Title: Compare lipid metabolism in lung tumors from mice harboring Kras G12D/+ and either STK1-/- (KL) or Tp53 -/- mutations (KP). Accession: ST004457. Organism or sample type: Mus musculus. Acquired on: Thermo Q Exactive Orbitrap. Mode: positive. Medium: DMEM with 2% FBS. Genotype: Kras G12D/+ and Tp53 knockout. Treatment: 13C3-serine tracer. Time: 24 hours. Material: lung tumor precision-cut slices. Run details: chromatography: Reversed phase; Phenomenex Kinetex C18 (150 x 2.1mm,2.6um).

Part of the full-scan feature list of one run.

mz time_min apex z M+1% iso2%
1507.092 12.22 1.2e6 - - -
551.503 12.22 1.1e6 - - -
1508.104 12.23 7.0e6 1 88 -
1434.089 12.23 6.2e6 1 94 58
553.568 12.23 4.5e6 1 38 -
1498.063 12.23 2.7e6 1 108 -
571.578 12.23 2.7e6 1 40 -
693.562 12.23 9.8e5 - - -
1480.073 12.23 8.0e5 - - -
822.600 12.24 1.8e6 - - -
731.541 12.24 1.3e6 - - -
1400.047 12.24 1.2e6 1 62 -
759.628 12.24 1.0e6 - - -
1552.167 12.25 6.5e6 1 93 -
1426.057 12.26 4.6e6 1 80 -
1466.152 12.26 2.0e6 1 60 -
1513.175 12.26 1.8e6 1 44 -
564.535 12.26 1.2e6 - - -
1492.131 12.27 3.1e6 1 94 -
1534.117 12.28 2.7e6 1 112 -
1578.182 12.28 2.1e6 1 115 -
1418.056 12.28 1.7e6 1 116 80
1467.118 12.28 1.5e6 - - -
546.524 12.28 1.2e6 - - -
770.872 12.28 1.1e6 - - -
722.510 12.28 1.1e6 - - -
1442.058 12.29 6.4e6 1 78 -
1428.073 12.29 2.2e6 1 72 -
765.600 12.29 2.1e6 - - -
820.640 12.29 7.1e5 - - -
1444.070 12.30 7.6e6 1 75 33
585.524 12.30 4.6e6 - - -
1436.065 12.30 2.7e6 - - -
1500.078 12.30 1.9e6 1 106 -
798.540 12.30 1.2e6 - - -
577.519 12.31 5.6e6 1 39 -
1476.073 12.31 4.7e6 1 74 -
1468.073 12.31 4.3e6 1 89 -
1463.121 12.31 4.3e6 1 53 13
1452.103 12.31 3.0e6 1 115 55
561.524 12.31 1.3e6 - - -
1474.113 12.31 7.1e5 1 89 -
1554.182 12.31 7.7e6 1 82 49
716.625 12.31 4.8e6 - - -
689.530 12.31 1.4e6 - - -
951.793 12.31 1.3e6 - - -
780.553 12.31 1.3e6 - - -
609.524 12.31 1.2e6 1 41 -
773.528 12.31 8.5e5 - - -
557.496 12.31 7.7e5 - - -
1437.071 12.32 2.4e6 1 55 -
697.592 12.32 1.4e6 - - -
1508.163 12.33 6.7e6 1 75 -
1482.146 12.33 2.5e6 1 85 -
1470.084 12.33 2.2e6 1 93 51
691.546 12.33 1.2e6 - - -
894.754 12.33 7.3e5 - - -
542.541 12.34 8.3e6 1 30 -
730.574 12.34 5.4e6 1 44 -
688.527 12.34 2.6e6 - - -
521.456 12.34 2.4e6 1 42 -
772.524 12.34 1.6e6 - - -
1466.056 12.34 1.5e6 - - -
556.493 12.34 1.3e6 - - -
997.795 12.34 7.5e5 - - -
823.748 12.35 2.4e6 - - -
820.738 12.35 1.8e6 1 70 -
1563.207 12.35 1.6e6 1 94 66
717.628 12.35 1.1e6 - - -
1583.178 12.35 8.9e5 - - -
781.557 12.35 8.3e5 - - -
840.574 12.35 8.2e5 - - -
817.592 12.35 7.8e5 - - -
1594.178 12.36 6.9e6 1 114 -
798.600 12.36 4.0e6 - - -
861.668 12.36 4.0e6 1 60 -
1552.126 12.36 3.2e6 1 128 -
994.785 12.36 2.0e6 1 68 -
1604.199 12.36 2.0e6 - - -
857.585 12.36 1.4e6 - - -
1628.199 12.36 1.3e6 1 78 -
704.577 12.36 1.2e6 - - -
813.547 12.36 1.1e6 1 49 -
837.547 12.36 8.6e5 - - -
698.595 12.36 8.5e5 - - -
950.789 12.37 3.2e6 - - -
804.591 12.37 2.9e6 1 61 -
802.625 12.37 2.0e6 - - -
1504.124 12.37 1.7e6 1 72 62
717.527 12.37 1.6e6 - - -
910.632 12.37 1.3e6 - - -
971.788 12.37 1.2e6 - - -
1586.149 12.37 1.2e6 1 107 -
708.544 12.37 1.1e6 - - -
900.802 12.37 1.1e6 1 67 -
1537.190 12.37 1.1e6 1 134 -
906.790 12.37 1.0e6 - - -
705.562 12.37 9.0e5 - - -
605.550 12.37 8.9e5 - - -
904.814 12.37 7.4e5 - - -
